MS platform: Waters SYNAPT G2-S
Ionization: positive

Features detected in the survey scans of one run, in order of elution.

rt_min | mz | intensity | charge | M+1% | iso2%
23.71 | 327.377 | 2.1e2 | - | - | -
23.71 | 101.020 | 1.7e2 | - | - | -
23.73 | 708.122 | 4.7e2 | - | - | -
23.73 | 552.632 | 2.0e2 | - | - | -
23.73 | 368.426 | 1.7e2 | - | - | -
23.73 | 361.016 | 1.7e2 | - | - | -
23.75 | 782.153 | 3.7e2 | - | - | -
23.75 | 366.409 | 3.5e2 | - | - | -
23.75 | 214.251 | 1.9e2 | - | - | -
23.76 | 230.139 | 2.1e2 | - | - | -
23.76 | 261.128 | 1.7e2 | - | - | -
23.76 | 635.411 | 1.6e2 | - | - | -
23.78 | 101.008 | 3.1e2 | - | - | -
23.78 | 762.203 | 3.1e2 | - | - | -
23.80 | 417.032 | 2.9e2 | - | - | -
23.80 | 357.068 | 2.0e2 | - | - | -
23.81 | 786.231 | 2.4e2 | - | - | -
23.81 | 357.011 | 2.1e2 | - | - | -
23.81 | 268.976 | 1.6e2 | - | - | -
23.83 | 787.225 | 3.4e2 | - | - | -
23.83 | 326.965 | 2.6e2 | - | - | -
23.83 | 371.065 | 2.4e2 | - | - | -
23.83 | 332.353 | 1.9e2 | - | - | -
23.83 | 323.988 | 1.8e2 | - | - | -
23.85 | 439.171 | 5.0e2 | - | - | -
23.85 | 398.974 | 1.9e2 | - | - | -
23.85 | 526.428 | 1.8e2 | - | - | -
23.87 | 345.153 | 1.9e2 | - | - | -
23.87 | 165.051 | 1.6e2 | - | - | -
23.88 | 631.109 | 3.6e2 | - | - | -
23.88 | 835.249 | 3.6e2 | - | - | -
23.88 | 139.123 | 1.8e2 | - | - | -
23.88 | 361.022 | 1.8e2 | - | - | -
23.88 | 783.128 | 1.6e2 | - | - | -
23.90 | 332.306 | 3.2e2 | - | - | -
23.90 | 282.051 | 2.5e2 | - | - | -
23.90 | 360.962 | 2.5e2 | - | - | -
23.92 | 436.944 | 1.8e2 | - | - | -
23.92 | 418.247 | 1.7e2 | - | - | -
23.95 | 363.366 | 2.4e2 | - | - | -
23.96 | 614.182 | 2.3e2 | - | - | -
23.96 | 346.344 | 2.0e2 | - | - | -
23.96 | 226.009 | 1.9e2 | - | - | -
23.96 | 368.425 | 1.9e2 | - | - | -
23.96 | 116.986 | 1.6e2 | - | - | -
23.96 | 416.038 | 1.6e2 | - | - | -
23.96 | 365.154 | 1.6e2 | - | - | -
23.98 | 529.514 | 2.2e2 | - | - | -
23.98 | 787.224 | 1.7e2 | - | - | -
23.98 | 360.336 | 1.7e2 | - | - | -
24.00 | 341.018 | 4.4e2 | - | - | -
24.00 | 266.999 | 2.4e2 | - | - | -
24.01 | 837.241 | 2.4e2 | - | - | -
24.01 | 420.961 | 2.0e2 | - | - | -
24.01 | 363.309 | 1.9e2 | - | - | -
24.01 | 158.978 | 1.5e2 | - | - | -
24.03 | 429.088 | 2.8e2 | - | - | -
24.03 | 165.112 | 1.9e2 | - | - | -
24.03 | 539.158 | 1.9e2 | - | - | -
24.03 | 247.002 | 1.5e2 | - | - | -
24.05 | 762.200 | 2.8e2 | - | - | -
24.05 | 360.949 | 2.0e2 | - | - | -
24.07 | 689.197 | 2.3e2 | - | - | -
24.07 | 332.362 | 1.7e2 | - | - | -
24.07 | 709.120 | 1.6e2 | - | - | -
24.08 | 474.458 | 2.3e2 | - | - | -
24.08 | 226.011 | 1.9e2 | - | - | -
24.08 | 326.962 | 1.7e2 | - | - | -
24.10 | 335.343 | 2.7e2 | - | - | -
24.10 | 285.042 | 2.2e2 | - | - | -
24.10 | 837.219 | 1.7e2 | - | - | -
24.12 | 763.217 | 2.8e2 | - | - | -
24.12 | 376.355 | 2.7e2 | - | - | -
24.12 | 416.033 | 2.4e2 | - | - | -
24.12 | 375.212 | 2.1e2 | - | - | -
24.13 | 785.227 | 3.2e2 | - | - | -
24.13 | 726.227 | 2.5e2 | - | - | -
24.13 | 436.941 | 2.1e2 | - | - | -
24.13 | 409.181 | 2.0e2 | - | - | -
24.15 | 402.410 | 4.3e2 | - | - | -
24.15 | 209.153 | 3.1e2 | - | - | -
24.15 | 357.065 | 2.8e2 | - | - | -
24.17 | 615.399 | 2.6e2 | - | - | -
24.17 | 637.463 | 2.4e2 | - | - | -
24.17 | 801.226 | 2.3e2 | - | - | -
24.17 | 363.367 | 2.1e2 | - | - | -
24.17 | 333.004 | 1.8e2 | - | - | -
24.19 | 306.304 | 2.3e2 | - | - | -
24.19 | 321.130 | 1.7e2 | - | - | -
24.21 | 174.090 | 3.2e2 | - | - | -
24.21 | 209.174 | 2.4e2 | - | - | -
24.21 | 368.422 | 2.2e2 | - | - | -
24.23 | 725.223 | 1.9e2 | - | - | -
24.23 | 365.157 | 1.7e2 | - | - | -
24.23 | 284.045 | 1.6e2 | - | - | -
24.25 | 181.169 | 2.8e2 | - | - | -
24.25 | 199.181 | 2.2e2 | - | - | -
24.25 | 227.005 | 1.6e2 | - | - | -
24.25 | 365.150 | 1.6e2 | - | - | -
24.25 | 332.997 | 1.5e2 | - | - | -
24.27 | 708.130 | 4.3e2 | - | - | -
24.27 | 803.240 | 3.1e2 | - | - | -
24.27 | 363.370 | 2.8e2 | - | - | -
24.27 | 659.478 | 2.2e2 | - | - | -
24.27 | 261.129 | 1.9e2 | - | - | -
24.27 | 488.512 | 1.8e2 | - | - | -
24.27 | 285.039 | 1.6e2 | - | - | -
24.28 | 538.159 | 4.0e2 | - | - | -
24.28 | 241.987 | 3.9e2 | - | - | -
24.28 | 530.531 | 3.2e2 | - | - | -
24.28 | 242.282 | 2.0e2 | - | - | -
24.30 | 266.999 | 2.1e2 | - | - | -
24.30 | 125.019 | 1.9e2 | - | - | -
24.32 | 522.594 | 4.0e2 | - | - | -
24.32 | 413.263 | 1.6e2 | - | - | -
24.32 | 531.525 | 1.6e2 | - | - | -
24.32 | 280.948 | 1.5e2 | - | - | -
24.33 | 785.232 | 2.8e2 | - | - | -
24.33 | 170.129 | 2.4e2 | - | - | -
24.33 | 297.045 | 2.2e2 | - | - | -
24.35 | 762.200 | 3.7e2 | - | - | -
24.35 | 689.191 | 2.2e2 | - | - | -
24.35 | 324.985 | 2.1e2 | - | - | -
24.35 | 343.011 | 1.8e2 | - | - | -
24.35 | 474.468 | 1.5e2 | - | - | -
24.37 | 366.410 | 2.8e2 | - | - | -
24.37 | 632.110 | 1.9e2 | - | - | -
24.37 | 114.066 | 1.5e2 | - | - | -
24.39 | 836.221 | 4.8e2 | - | - | -
24.39 | 570.598 | 3.1e2 | - | - | -
24.39 | 306.305 | 2.5e2 | - | - | -
24.40 | 389.396 | 3.3e2 | - | - | -
24.40 | 837.243 | 1.8e2 | - | - | -
24.40 | 417.030 | 1.7e2 | - | - | -
24.40 | 403.411 | 1.6e2 | - | - | -
24.42 | 725.227 | 2.5e2 | - | - | -
24.42 | 101.020 | 2.3e2 | - | - | -
24.42 | 195.184 | 2.2e2 | - | - | -
24.44 | 283.047 | 2.0e2 | - | - | -
24.44 | 294.928 | 1.8e2 | - | - | -
24.45 | 782.149 | 4.5e2 | - | - | -
24.48 | 322.988 | 4.7e2 | - | - | -
24.48 | 613.184 | 3.8e2 | - | - | -
24.48 | 631.111 | 2.7e2 | - | - | -
24.48 | 408.361 | 2.4e2 | - | - | -
24.48 | 374.376 | 2.3e2 | - | - | -
24.48 | 688.184 | 2.1e2 | - | - | -
24.48 | 165.113 | 1.9e2 | - | - | -
24.50 | 344.980 | 3.0e2 | - | - | -
24.50 | 257.964 | 2.0e2 | - | - | -
24.50 | 348.322 | 1.9e2 | - | - | -
24.50 | 416.033 | 1.8e2 | - | - | -
24.50 | 100.024 | 1.7e2 | - | - | -
24.50 | 262.984 | 1.5e2 | - | - | -
24.52 | 282.050 | 3.0e2 | - | - | -
24.52 | 209.170 | 1.9e2 | - | - | -
24.52 | 512.411 | 1.8e2 | - | - | -
24.52 | 307.009 | 1.8e2 | - | - | -
24.53 | 194.154 | 3.3e2 | - | - | -
24.53 | 171.147 | 2.3e2 | - | - | -
24.53 | 285.042 | 2.1e2 | - | - | -
24.55 | 801.255 | 4.1e2 | - | - | -
24.55 | 783.149 | 2.9e2 | 1 | 55 | -
24.55 | 312.364 | 1.8e2 | - | - | -
24.55 | 689.202 | 1.5e2 | - | - | -
24.55 | 116.986 | 1.5e2 | - | - | -
24.57 | 346.344 | 2.6e2 | - | - | -
24.57 | 149.023 | 1.8e2 | - | - | -
24.59 | 551.618 | 2.0e2 | - | - | -
24.59 | 473.451 | 2.0e2 | - | - | -
24.59 | 281.087 | 1.5e2 | - | - | -
24.60 | 440.173 | 2.4e2 | - | - | -
24.60 | 726.224 | 2.2e2 | - | - | -
24.60 | 637.460 | 1.7e2 | - | - | -
24.60 | 139.121 | 1.7e2 | - | - | -
24.60 | 519.134 | 1.7e2 | - | - | -
24.60 | 472.452 | 1.6e2 | - | - | -
24.60 | 409.177 | 1.6e2 | - | - | -
24.62 | 614.176 | 2.9e2 | - | - | -
24.62 | 321.128 | 2.0e2 | - | - | -
24.64 | 707.118 | 4.3e2 | - | - | -
24.64 | 301.017 | 2.8e2 | - | - | -
24.64 | 284.044 | 1.7e2 | - | - | -
24.64 | 258.274 | 1.6e2 | - | - | -
24.64 | 430.435 | 1.6e2 | - | - | -
24.65 | 207.031 | 3.1e2 | - | - | -
24.65 | 217.106 | 2.4e2 | - | - | -
24.67 | 783.138 | 3.5e2 | - | - | -
24.67 | 400.981 | 2.0e2 | - | - | -
24.67 | 348.319 | 1.7e2 | - | - | -
24.69 | 171.149 | 2.6e2 | - | - | -
24.69 | 326.962 | 1.9e2 | - | - | -
24.71 | 552.627 | 2.3e2 | - | - | -
24.71 | 143.018 | 2.0e2 | - | - | -
24.71 | 373.183 | 1.9e2 | - | - | -
24.71 | 375.096 | 1.8e2 | - | - | -
24.71 | 802.257 | 1.6e2 | - | - | -
24.71 | 324.986 | 1.5e2 | - | - | -
24.71 | 538.152 | 1.5e2 | - | - | -
24.72 | 342.014 | 2.1e2 | - | - | -
24.72 | 489.051 | 1.5e2 | - | - | -
24.75 | 104.993 | 3.5e2 | - | - | -
24.75 | 436.940 | 2.5e2 | - | - | -
24.75 | 198.975 | 2.3e2 | - | - | -
24.75 | 332.940 | 1.7e2 | - | - | -
24.77 | 182.189 | 3.1e2 | - | - | -
24.77 | 332.354 | 1.9e2 | - | - | -
24.77 | 424.200 | 1.6e2 | - | - | -
24.80 | 165.051 | 1.6e2 | - | - | -
24.82 | 343.990 | 1.7e2 | - | - | -
24.82 | 631.104 | 1.6e2 | - | - | -
24.85 | 332.969 | 1.8e2 | - | - | -
24.85 | 332.805 | 1.6e2 | - | - | -
24.87 | 181.168 | 2.8e2 | - | - | -
24.87 | 533.341 | 1.6e2 | - | - | -
24.89 | 133.063 | 3.7e2 | - | - | -
24.92 | 552.637 | 2.0e2 | - | - | -
